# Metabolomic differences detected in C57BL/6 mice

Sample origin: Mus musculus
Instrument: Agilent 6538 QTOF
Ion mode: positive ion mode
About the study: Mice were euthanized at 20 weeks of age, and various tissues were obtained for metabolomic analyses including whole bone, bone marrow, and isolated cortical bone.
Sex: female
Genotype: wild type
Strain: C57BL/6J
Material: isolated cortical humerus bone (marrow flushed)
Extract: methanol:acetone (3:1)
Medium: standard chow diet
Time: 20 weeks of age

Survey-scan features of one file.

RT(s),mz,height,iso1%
604,144.923,1.3e3,-
608,107.947,4.3e3,-
608,318.871,1.2e3,-
609,172.861,1.5e3,-
609,250.878,1.1e3,-
610,217.097,4.2e3,-
610,213.881,1.8e3,-
612,130.998,1.9e3,-
612,105.068,1.1e3,-
613,123.962,5.1e3,-
613,226.158,1.3e3,-
614,241.877,2.0e3,-
616,149.935,1.5e3,-
616,197.910,1.3e3,-
616,272.873,1.1e3,-
617,193.928,2.8e3,-
617,353.263,1.7e3,-
619,220.880,3.7e3,-
619,173.076,1.2e3,-
620,161.101,1.8e3,-
621,128.960,2.0e3,-
623,140.919,2.1e3,-
624,285.276,1.7e3,-
624,198.121,1.3e3,-
625,200.852,1.9e3,-
625,204.889,1.7e3,-
625,138.965,1.1e3,-
628,243.888,1.2e3,-
629,172.856,1.4e3,-
629,240.839,1.3e3,-
629,144.927,1.2e3,-
629,133.072,1.1e3,-
631,111.943,4.1e3,-
632,116.947,1.4e3,-
632,289.155,1.4e3,-
633,184.883,4.3e3,-
635,217.103,3.9e3,-
638,177.955,1.3e3,-
639,120.968,3.9e3,-
639,213.886,2.0e3,-
640,197.891,1.5e3,-
640,149.935,1.1e3,-
640,273.160,1.1e3,-
642,217.097,4.8e3,-
642,143.995,3.3e3,-
642,301.134,1.5e3,-
643,120.964,4.1e3,-
643,141.953,3.1e3,-
643,194.932,1.4e3,-
644,285.276,1.8e3,-
644,226.152,1.4e3,-
646,245.095,1.6e3,-
647,107.070,1.3e3,-
648,115.956,3.6e3,-
650,104.954,1.4e3,-
650,221.874,1.3e3,-
650,226.158,1.2e3,-
650,182.958,1.1e3,-
653,285.271,2.1e3,-
653,126.089,1.2e3,-
654,141.953,3.3e3,-
655,237.869,1.8e3,-
655,239.234,1.1e3,-
655,154.899,1.1e3,-
657,128.960,1.6e3,-
657,215.119,1.5e3,-
657,116.102,1.2e3,-
657,198.125,1.1e3,-
658,285.276,2.1e3,-
658,172.861,1.5e3,-
658,161.101,1.2e3,-
659,193.923,3.3e3,-
661,204.889,1.8e3,-
661,139.104,1.8e3,-
661,197.915,1.2e3,-
663,114.955,3.0e3,-
663,289.155,1.4e3,-
663,194.932,1.2e3,-
665,134.891,3.2e3,-
665,161.977,1.7e3,-
665,121.086,1.5e3,-
666,106.062,1.1e3,-
669,305.154,1.8e3,-
669,175.118,1.4e3,-
672,198.125,1.4e3,-
672,318.871,1.1e3,-
673,305.148,1.7e3,-
676,204.884,1.8e3,-
677,178.884,1.7e3,-
677,140.915,1.5e3,-
678,128.960,1.5e3,-
680,120.968,3.2e3,-
680,157.886,1.2e3,-
684,146.081,1.3e3,-
684,297.164,1.1e3,-
684,240.839,1.1e3,-
685,116.102,1.7e3,-
687,137.106,4.1e3,-
687,166.128,2.3e3,-
687,213.881,1.7e3,-
688,140.915,1.5e3,-
688,215.119,1.2e3,-
688,149.914,1.1e3,-
689,161.106,1.1e3,-
691,241.877,2.3e3,-
691,139.104,2.0e3,-
691,126.089,1.6e3,-
692,226.152,1.3e3,-
693,120.968,2.7e3,-
693,245.095,1.7e3,-
693,243.936,1.3e3,-
695,243.888,1.3e3,-
695,234.902,1.2e3,-
698,220.880,2.1e3,-
698,172.089,1.1e3,-
699,120.964,3.5e3,-
699,353.256,1.3e3,-
700,204.884,1.7e3,-
700,132.099,1.5e3,-
700,213.886,1.2e3,-
703,217.097,4.1e3,-
703,114.955,2.7e3,-
703,133.072,1.4e3,-
704,108.077,3.1e3,-
706,132.063,1.1e3,-
707,126.961,3.1e3,-
707,139.100,1.8e3,-
707,269.129,1.1e3,-
708,289.119,1.5e3,-
710,116.102,1.1e3,-
711,198.125,1.3e3,-
714,217.103,3.9e3,-
715,133.924,2.2e3,-
717,213.886,1.9e3,-
718,157.886,1.4e3,-
718,241.882,1.3e3,-
719,134.887,2.1e3,-
721,120.968,3.4e3,-
721,139.104,1.6e3,-
721,185.882,1.1e3,-
722,111.940,2.7e3,-
722,200.852,1.2e3,-
725,285.276,2.1e3,-
725,177.955,1.3e3,-
726,126.961,2.6e3,-
726,226.152,1.5e3,-
726,161.101,1.3e3,-
726,381.291,1.2e3,-
727,140.915,1.8e3,-
727,102.053,1.7e3,-
729,111.943,2.0e3,-
729,215.119,1.6e3,-
729,193.159,1.1e3,-
729,321.236,1.1e3,-
730,128.960,1.6e3,-
730,240.839,1.2e3,-
732,305.154,2.0e3,-
732,175.118,1.5e3,-
734,139.100,1.8e3,-
734,158.959,1.5e3,-
734,146.077,1.5e3,-
736,243.888,1.3e3,-
737,177.950,1.2e3,-
740,123.962,3.3e3,-
740,126.961,2.6e3,-
740,161.977,1.5e3,-
741,217.103,4.3e3,-
741,126.957,2.8e3,-
741,220.880,1.7e3,-
741,324.886,1.1e3,-
742,115.960,2.2e3,-
742,132.063,1.3e3,-
744,166.133,1.9e3,-
744,116.928,1.4e3,-
744,178.884,1.2e3,-
745,132.099,1.2e3,-
747,204.884,1.6e3,-
751,328.860,1.1e3,-
752,200.852,1.6e3,-
752,250.174,1.1e3,-
753,152.901,2.4e3,-
753,133.924,1.7e3,-
755,109.099,1.2e3,-
756,132.899,1.2e3,-
757,239.234,1.4e3,-
759,285.271,2.0e3,-
759,166.133,1.5e3,-
760,120.964,3.4e3,-
760,231.900,1.9e3,-
760,297.164,1.4e3,-
762,126.961,2.9e3,-
763,226.152,1.2e3,-
766,134.891,2.5e3,-
767,164.925,3.6e3,-
767,105.068,1.3e3,-
768,162.916,2.0e3,-
768,128.948,1.2e3,-
770,221.874,1.4e3,-
770,133.072,1.2e3,-
771,148.110,1.9e3,-
